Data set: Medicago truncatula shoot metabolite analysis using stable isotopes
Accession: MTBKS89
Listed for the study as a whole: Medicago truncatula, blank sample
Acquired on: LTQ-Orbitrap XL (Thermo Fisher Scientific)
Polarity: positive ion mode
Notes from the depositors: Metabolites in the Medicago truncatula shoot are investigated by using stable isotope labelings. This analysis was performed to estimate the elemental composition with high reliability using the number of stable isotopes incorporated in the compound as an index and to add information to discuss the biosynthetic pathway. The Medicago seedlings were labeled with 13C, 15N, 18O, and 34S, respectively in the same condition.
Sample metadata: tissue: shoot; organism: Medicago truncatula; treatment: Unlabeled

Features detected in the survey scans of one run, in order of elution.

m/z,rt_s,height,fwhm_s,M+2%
447.160,798,9.8e4,10,-
298.186,800,4.2e5,12,-
217.107,800,3.2e5,10,-
232.980,800,1.7e5,111,-
261.145,800,1.1e5,10,-
267.098,802,2.2e5,9,-
203.139,802,1.3e5,10,-
284.099,806,5.6e5,11,-
175.108,806,1.5e5,11,-
190.071,806,1.1e5,11,-
152.057,806,1.0e5,11,-
258.145,811,2.8e5,11,-
195.088,813,6.7e5,85,-
284.134,813,4.2e5,11,-
468.154,813,1.4e5,9,-
336.123,813,1.3e5,9,-
168.088,815,5.0e5,9,-
268.139,815,3.6e5,27,-
289.090,815,1.8e5,11,-
194.118,815,1.4e5,22,-
267.108,815,1.3e5,11,-
273.095,818,3.0e5,27,-
240.135,818,2.9e5,9,-
261.145,818,1.9e5,11,-
423.144,818,1.2e5,13,-
277.103,818,1.0e5,25,-
160.108,820,2.1e5,10,-
216.087,820,1.2e5,10,-
422.112,820,1.0e5,12,-
335.132,820,9.7e4,10,-
237.087,822,6.6e5,10,-
296.171,822,2.1e5,29,-
203.139,822,2.0e5,10,-
314.183,822,1.3e5,14,-
796.273,823,1.3e5,39,-
175.087,825,1.8e5,9,-
199.108,825,1.4e5,11,-
287.110,827,3.0e5,16,-
189.124,827,1.6e5,9,-
229.107,827,1.6e5,13,-
